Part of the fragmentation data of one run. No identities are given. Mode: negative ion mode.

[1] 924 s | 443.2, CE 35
vs (above 50% of base peak):
374.7	221.0
s (15-50%):
399.9	398.8	397.7	396.7	387.0	375.7	288.9	222.8	218.9
m (4-15%):
425.0	424.1	395.8	373.9	353.1	286.9	237.1	221.9	219.9	161.0	142.8

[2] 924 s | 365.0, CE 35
vs (above 50% of base peak):
320.9	210.9	153.0
s (15-50%):
346.9	321.9	320.2
m (4-15%):
348.0	318.8	306.7	285.0	211.9
w (below 4%):
345.9	153.9	109.1

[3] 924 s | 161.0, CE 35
vs (above 50% of base peak):
161.0	131.0	125.0
s (15-50%):
142.8	113.0
m (4-15%):
116.9	115.9	115.0	114.0	100.8	98.0	97.1	88.9	71.0
w (below 4%):
141.0	125.9	118.0	102.9	99.0	87.0	85.0	73.0

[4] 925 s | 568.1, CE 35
vs (above 50% of base peak):
347.8
s (15-50%):
522.7	521.8	520.8	304.0	207.1
m (4-15%):
548.4	524.7	524.1	510.9	500.7	413.7	347.2	345.2
w (below 4%):
551.1	550.1	530.6	498.3	482.4	374.5	348.7	343.3

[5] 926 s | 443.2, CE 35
vs (above 50% of base peak):
397.7	396.8	374.8	288.9	220.9
s (15-50%):
425.2	400.0	398.9	375.8	306.0	286.8	237.1	222.8	221.9	219.9	219.1	143.0
m (4-15%):
405.9	385.0	373.7	347.8	218.4

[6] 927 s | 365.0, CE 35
vs (above 50% of base peak):
320.8	211.0
s (15-50%):
346.9	152.9
m (4-15%):
348.0	321.9	319.2	306.8	285.1
w (below 4%):
318.2	211.9	153.8

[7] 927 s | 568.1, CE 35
vs (above 50% of base peak):
347.7
s (15-50%):
521.9	207.0
m (4-15%):
549.8	523.9	522.8	520.9	500.9	498.5	348.7	345.5	343.2	304.1	219.0
w (below 4%):
551.1	510.9	510.0	508.3	501.6	483.7	416.9	315.9

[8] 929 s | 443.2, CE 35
vs (above 50% of base peak):
374.8	221.0
s (15-50%):
400.0	398.6	397.7	396.6	387.0	375.8	288.9	286.8	237.1	223.0	221.9	220.0	219.0
m (4-15%):
425.3	423.8	384.7	353.0	348.0	189.0	161.1

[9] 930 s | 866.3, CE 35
vs (above 50% of base peak):
668.1
s (15-50%):
819.5	818.2	711.0	710.0	525.0	506.8
m (4-15%):
820.3	788.3	780.7	773.9	768.5	709.3	670.3	669.2	625.9	608.1	515.6	507.6	465.3	321.7
w (below 4%):
537.4

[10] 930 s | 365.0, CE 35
vs (above 50% of base peak):
320.9	210.9
s (15-50%):
346.9	321.9	153.0
m (4-15%):
348.0	319.8	318.9	306.7	285.1
w (below 4%):
318.0	296.8	279.0	211.9	154.0

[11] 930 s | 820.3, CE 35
vs (above 50% of base peak):
619.0
s (15-50%):
679.0	620.1	601.1	337.0
m (4-15%):
802.1	774.6	772.7	680.1	517.1	259.1	234.9
w (below 4%):
773.6	758.7	662.8	602.0	559.0	457.0	383.1	355.0	320.2	236.2

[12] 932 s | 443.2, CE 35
vs (above 50% of base peak):
374.8	221.0
s (15-50%):
425.0	400.0	398.8	397.9	396.8	375.9	288.8	223.0	222.0	218.9
m (4-15%):
386.9	384.8	374.0	358.9	347.8	287.1	286.5	237.1	220.2	160.9

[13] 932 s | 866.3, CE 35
vs (above 50% of base peak):
668.2
s (15-50%):
711.1	710.2	669.2	524.9	507.0
m (4-15%):
820.0	818.6	729.9	711.7	670.1	525.7	508.9	508.0	465.0
w (below 4%):
848.6	796.4	627.7	527.1	448.2	422.9	322.2

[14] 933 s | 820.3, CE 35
vs (above 50% of base peak):
619.1
s (15-50%):
678.9	600.9
m (4-15%):
774.0	773.2	772.4	658.1	620.1	517.1	457.2	336.9	319.2	259.1
w (below 4%):
775.0	499.1	465.3	397.0	383.1	355.2	338.3	322.9	235.1

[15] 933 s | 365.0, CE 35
vs (above 50% of base peak):
321.0	210.9
s (15-50%):
347.0	320.1	152.9
m (4-15%):
347.9	322.0	319.0	306.9	285.0	279.0	212.0
w (below 4%):
318.1	308.9	307.9	305.8	274.9	261.1	258.9	153.9

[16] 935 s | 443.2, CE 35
vs (above 50% of base peak):
374.8	220.9
s (15-50%):
399.8	398.7	397.8	396.7	353.0	288.9	288.2	286.9	223.0	221.8	220.1	218.9
m (4-15%):
425.1	386.9	376.7	375.8	373.8	347.7	162.9	161.0

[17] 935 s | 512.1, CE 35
vs (above 50% of base peak):
465.1	272.1	238.9
s (15-50%):
494.0	467.0	466.0	464.5	383.0	291.1	254.0
m (4-15%):
495.1	469.0	468.2	444.9	442.9	292.1	289.0	273.1	240.0	210.0	205.0	179.0

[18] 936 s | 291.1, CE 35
vs (above 50% of base peak):
171.0	127.1
s (15-50%):
222.9	221.8	145.0	119.0
m (4-15%):
246.0	232.8	172.0	160.9	128.1
w (below 4%):
248.1	246.9	223.8	220.9	162.9	146.1

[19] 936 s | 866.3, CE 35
vs (above 50% of base peak):
710.0	668.0
s (15-50%):
818.8	524.8	507.0	464.8
m (4-15%):
832.3	819.7	798.1	727.9	711.0	688.6	670.2	669.2	645.9	608.2	508.9	422.9	369.8	321.7
w (below 4%):
626.6	623.4

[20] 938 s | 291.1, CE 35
vs (above 50% of base peak):
171.0	127.0
s (15-50%):
222.9	144.9	128.1	119.0
m (4-15%):
221.9	172.1	160.9
w (below 4%):
249.0	248.1	232.9	231.8	120.0

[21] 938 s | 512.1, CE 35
vs (above 50% of base peak):
465.0	272.1	238.9
s (15-50%):
493.9	466.0	383.1	291.1	254.0
m (4-15%):
495.1	468.1	467.0	464.1	445.0	443.0	292.1	273.1	255.1	239.9	210.0	205.1	179.0
w (below 4%):
421.0

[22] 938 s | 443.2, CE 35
vs (above 50% of base peak):
374.9	220.9
s (15-50%):
399.7	398.8	396.7	288.9	286.9	222.9	219.0
m (4-15%):
424.9	398.1	397.4	386.8	384.8	375.8	374.1	353.2	348.0	290.9	237.1	221.9	161.1

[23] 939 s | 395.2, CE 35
vs (above 50% of base peak):
349.1
s (15-50%):
350.0
m (4-15%):
350.8	347.8	338.9	336.8	326.8
w (below 4%):
338.2

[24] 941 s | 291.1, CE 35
vs (above 50% of base peak):
171.0	127.0
s (15-50%):
144.9	119.0
m (4-15%):
222.9	221.9	172.0	128.1
w (below 4%):
161.0

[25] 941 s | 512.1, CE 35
vs (above 50% of base peak):
465.1	291.1	272.0	238.9
s (15-50%):
494.0	466.9	466.1	464.4	383.0	254.1
m (4-15%):
495.0	452.9	444.6	443.1	377.0	374.6	306.2	292.1	273.1	240.0	210.1	179.0

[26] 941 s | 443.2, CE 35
vs (above 50% of base peak):
374.9
s (15-50%):
398.8	396.9	375.9	374.1	286.9	222.9	222.0	220.8	218.9
m (4-15%):
424.9	399.8	397.8	395.8	358.8	353.1	348.0	289.1	237.1	219.9	163.0	160.9

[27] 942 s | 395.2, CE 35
vs (above 50% of base peak):
349.1
s (15-50%):
350.9	350.2	347.8	336.7	326.9
m (4-15%):
351.9	338.9	314.2
w (below 4%):
377.8	376.7	359.2	338.0	335.1	325.7	315.7	313.1	283.0	258.3	242.9	212.9	210.9

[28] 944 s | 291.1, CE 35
vs (above 50% of base peak):
171.0	127.0
s (15-50%):
145.0	118.9
m (4-15%):
222.9	221.9	172.0	128.0
w (below 4%):
245.1	160.8

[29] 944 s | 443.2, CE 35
vs (above 50% of base peak):
375.0
s (15-50%):
398.7	396.8	375.9	353.0	288.9	222.9	220.9	219.0
m (4-15%):
425.0	400.1	397.7	395.8	387.0	374.3	373.5	358.9	286.8	281.0	237.1	219.9	161.0

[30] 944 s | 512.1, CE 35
vs (above 50% of base peak):
465.0	291.2
s (15-50%):
466.1	272.1	239.0
m (4-15%):
493.9	466.9	444.6	442.8	383.0	375.0	292.2	255.0	254.1	179.0
w (below 4%):
494.8	492.7	468.0	463.9	454.8	210.1	205.1

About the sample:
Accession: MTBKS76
